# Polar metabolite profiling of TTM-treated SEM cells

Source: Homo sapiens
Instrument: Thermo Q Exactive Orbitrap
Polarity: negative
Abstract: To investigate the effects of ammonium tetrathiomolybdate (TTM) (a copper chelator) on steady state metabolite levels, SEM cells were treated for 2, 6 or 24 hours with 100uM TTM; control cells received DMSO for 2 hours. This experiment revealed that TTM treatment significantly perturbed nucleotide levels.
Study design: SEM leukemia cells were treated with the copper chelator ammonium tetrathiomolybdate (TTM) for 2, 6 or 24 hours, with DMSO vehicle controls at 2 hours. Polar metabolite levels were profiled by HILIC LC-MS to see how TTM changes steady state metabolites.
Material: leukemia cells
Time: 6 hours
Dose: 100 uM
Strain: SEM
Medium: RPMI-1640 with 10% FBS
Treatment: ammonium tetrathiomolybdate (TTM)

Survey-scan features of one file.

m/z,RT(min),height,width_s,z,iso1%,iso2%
243.087,2.24,4.1e5,35,-,-,-
529.996,2.24,3.8e5,12,-,-,-
726.545,2.24,2.7e5,19,-,-,-
207.012,2.24,2.7e5,10,-,-,-
232.924,2.24,2.5e5,25,-,-,-
115.076,2.26,2.3e6,15,1,8,-
136.994,2.26,1.6e6,10,-,-,-
187.097,2.26,6.1e5,23,-,-,-
128.992,2.26,4.9e5,13,-,-,-
212.020,2.26,3.1e5,10,-,-,-
149.993,2.26,2.6e5,13,-,-,-
199.009,2.26,2.5e5,7,-,-,-
456.963,2.26,2.1e5,14,-,-,-
199.975,2.28,3.1e6,12,1,8,32
125.987,2.28,1.2e6,9,-,-,-
143.979,2.28,4.7e5,13,-,-,-
169.087,2.28,4.6e5,47,-,-,-
239.055,2.30,2.2e6,12,1,15,-
126.995,2.30,1.5e6,12,-,-,-
155.071,2.30,6.5e5,8,-,-,-
167.048,2.30,5.8e5,9,-,-,-
127.985,2.30,5.1e5,10,-,-,-
141.982,2.32,1.4e6,12,-,-,-
196.025,2.32,8.8e5,55,-,-,-
246.034,2.32,6.1e5,16,-,-,-
71.890,2.32,4.3e5,22,-,-,-
197.012,2.32,4.3e5,8,-,-,-
183.102,2.32,3.8e5,66,-,-,-
623.980,2.32,3.6e5,8,-,-,-
320.034,2.32,3.5e5,22,-,-,-
199.061,2.32,3.5e5,8,-,-,-
349.977,2.32,2.7e5,30,-,-,-
71.889,2.32,2.6e5,25,-,-,-
152.035,2.33,1.3e6,14,-,-,-
148.987,2.33,2.4e5,5,-,-,-
147.020,2.35,2.7e6,15,-,-,-
129.055,2.35,1.1e6,57,-,-,-
178.983,2.35,4.9e5,16,-,-,-
648.982,2.37,1.7e6,24,1,39,7
208.025,2.37,4.1e5,69,-,-,-
120.901,2.37,3.5e5,10,-,-,-
149.993,2.37,2.8e5,15,-,-,-
116.907,2.39,9.0e5,12,-,-,-
172.025,2.39,3.7e5,13,-,-,-
369.046,2.39,3.4e5,15,-,-,-
118.904,2.41,9.6e5,13,-,-,-
225.076,2.41,5.4e5,25,-,-,-
195.066,2.41,3.5e5,23,-,-,-
160.897,2.41,3.5e5,12,-,-,-
162.894,2.41,3.1e5,13,-,-,-
350.984,2.41,2.7e5,13,-,-,-
306.966,2.41,2.1e5,20,-,-,-
151.040,2.43,6.9e5,47,-,-,-
242.066,2.43,5.8e5,13,-,-,-
329.051,2.45,6.5e5,61,-,-,-
317.051,2.45,3.6e5,23,-,-,-
212.012,2.45,3.0e5,14,-,-,-
110.024,2.45,2.7e5,20,-,-,-
131.071,2.47,9.2e5,14,-,-,-
325.165,2.47,2.8e5,23,-,-,-
482.348,2.47,2.8e5,74,-,-,-
503.972,2.49,2.6e5,15,-,-,-
129.019,2.51,1.2e6,19,-,-,-
192.066,2.51,7.8e5,14,-,-,-
139.023,2.51,3.4e5,60,-,-,-
334.094,2.53,2.1e5,15,-,-,-
261.936,2.55,1.2e6,12,-,-,-
364.060,2.55,9.0e5,21,-,-,-
128.008,2.55,2.1e5,9,-,-,-
91.022,2.57,1.8e6,15,-,-,-
126.011,2.57,8.8e5,14,-,-,-
172.991,2.57,3.8e5,15,-,-,-
171.066,2.57,2.9e5,95,-,-,-
194.011,2.59,2.2e6,80,-,-,-
240.051,2.59,1.4e6,51,-,-,-
215.019,2.59,1.0e6,19,-,-,-
284.023,2.59,4.3e5,15,-,-,-
323.034,2.59,2.7e5,22,-,-,-
162.992,2.59,2.3e5,55,-,-,-
186.040,2.60,5.6e5,14,-,-,-
135.002,2.60,2.7e5,55,-,-,-
147.020,2.64,3.5e6,62,-,-,-
83.014,2.64,1.5e6,13,-,-,-
207.029,2.64,6.9e5,17,-,-,-
101.061,2.64,6.9e5,40,-,-,-
178.984,2.64,5.8e5,35,-,-,-
151.005,2.64,5.7e5,72,-,-,-
258.920,2.64,4.2e5,75,-,-,-
148.988,2.64,3.4e5,46,-,-,-
449.969,2.64,3.3e5,58,-,-,-
365.064,2.64,2.2e5,17,-,-,-
276.044,2.64,2.1e5,21,-,-,-
147.056,2.66,2.1e6,14,1,10,-
454.317,2.66,1.2e6,67,-,-,-
239.019,2.66,1.1e6,15,-,-,-
219.041,2.66,6.7e5,12,-,-,-
322.907,2.66,5.9e5,62,-,-,-
148.999,2.66,2.6e5,55,-,-,-
508.012,2.66,2.1e5,12,-,-,-
209.009,2.68,3.2e6,13,1,12,-
161.989,2.68,2.4e6,73,-,-,-
223.985,2.68,2.2e6,59,-,-,-
245.066,2.68,9.1e5,13,-,-,-
223.024,2.68,8.1e5,24,-,-,-
468.952,2.68,5.2e5,35,-,-,-
327.035,2.68,3.9e5,30,-,-,-
225.003,2.68,3.8e5,12,-,-,-
136.994,2.70,2.1e6,69,1,7,-
241.035,2.70,1.7e6,14,1,14,-
407.001,2.70,1.2e6,15,1,19,-
224.977,2.70,1.1e6,60,-,-,-
136.040,2.70,7.5e5,32,-,-,-
179.991,2.70,5.8e5,52,-,-,-
149.000,2.70,3.9e5,53,-,-,-
135.045,2.70,2.2e5,36,-,-,-
201.076,2.70,2.1e5,28,-,-,-
448.965,2.72,1.4e6,58,-,-,-
396.947,2.72,8.2e5,47,1,42,-
190.054,2.72,6.5e5,12,-,-,-
208.061,2.72,2.7e5,27,-,-,-
418.035,2.72,2.7e5,13,-,-,-
128.010,2.72,2.1e5,12,-,-,-
255.087,2.72,2.1e5,9,-,-,-
742.953,2.72,2.1e5,22,-,-,-
220.018,2.74,2.4e6,66,-,-,-
211.024,2.74,8.7e5,18,-,-,-
261.061,2.74,8.5e5,17,-,-,-
178.985,2.74,6.6e5,20,-,-,-
224.020,2.74,6.5e5,31,-,-,-
198.012,2.74,3.3e5,21,-,-,-
179.035,2.74,2.9e5,54,-,-,-
213.076,2.74,2.7e5,57,-,-,-
196.033,2.74,2.4e5,22,-,-,-
174.997,2.74,2.2e5,39,-,-,-
268.046,2.74,2.1e5,16,-,-,-
270.061,2.76,2.2e6,29,1,16,-
194.045,2.76,1.9e6,16,-,-,-
105.019,2.76,9.3e5,47,-,-,-
226.072,2.76,7.2e5,25,-,-,-
297.025,2.76,6.8e5,13,-,-,-
175.097,2.76,2.3e5,16,-,-,-
427.289,2.76,2.2e5,31,-,-,-
207.012,2.76,2.2e5,16,-,-,-
159.030,2.76,2.2e5,8,-,-,-
173.018,2.76,2.1e5,42,-,-,-
255.050,2.78,1.4e6,17,-,-,-
359.001,2.78,1.1e6,14,1,17,-
157.014,2.78,8.2e5,13,-,-,-
165.992,2.78,7.9e5,68,-,-,-
166.984,2.78,5.7e5,57,-,-,-
238.035,2.78,5.2e5,17,-,-,-
582.990,2.78,4.9e5,14,-,-,-
201.040,2.78,4.4e5,38,-,-,-
150.056,2.78,3.4e5,17,-,-,-
185.009,2.78,3.0e5,12,-,-,-
179.002,2.78,2.5e5,21,-,-,-
296.077,2.78,2.4e5,18,-,-,-
98.949,2.78,2.1e5,9,-,-,-
235.024,2.78,2.1e5,29,-,-,-
389.008,2.80,6.4e5,14,-,-,-
412.027,2.80,3.2e5,29,-,-,-
182.045,2.82,3.0e6,16,1,9,-
165.019,2.82,2.8e6,20,1,10,-
111.008,2.82,5.4e5,15,-,-,-
415.006,2.82,3.6e5,16,-,-,-
213.004,2.82,2.9e5,18,-,-,-
178.014,2.82,2.2e5,15,-,-,-
351.048,2.82,2.2e5,17,-,-,-
154.998,2.84,2.1e6,13,-,-,-
254.066,2.84,1.2e6,18,-,-,-
313.056,2.84,1.0e6,38,-,-,-
229.035,2.84,1.0e6,25,-,-,-
225.040,2.84,9.5e5,35,-,-,-
169.014,2.84,9.4e5,25,-,-,-
82.030,2.84,6.6e5,14,-,-,-
210.077,2.84,4.5e5,15,-,-,-
237.040,2.84,3.5e5,43,-,-,-
254.030,2.84,3.1e5,29,-,-,-
322.049,2.84,2.6e5,13,-,-,-
199.024,2.86,1.9e6,24,-,-,-
189.040,2.87,1.8e6,14,-,-,-
226.035,2.87,1.6e6,17,-,-,-
453.024,2.87,7.0e5,14,-,-,-
192.030,2.87,6.9e5,16,-,-,-
353.049,2.87,6.7e5,18,-,-,-
127.040,2.87,5.3e5,28,-,-,-
359.062,2.87,5.0e5,16,-,-,-
140.035,2.87,4.8e5,30,-,-,-
126.019,2.87,4.8e5,16,-,-,-
252.051,2.87,3.6e5,23,-,-,-
173.045,2.87,2.5e5,17,-,-,-
143.979,2.87,2.5e5,22,-,-,-
134.061,2.87,2.3e5,15,-,-,-
350.045,2.89,1.3e6,22,-,-,-
198.040,2.89,1.1e6,14,-,-,-
178.051,2.89,1.0e6,15,-,-,-
154.051,2.89,9.0e5,24,-,-,-
222.040,2.89,7.3e5,23,-,-,-
110.024,2.89,4.6e5,33,-,-,-
108.045,2.89,4.3e5,30,-,-,-
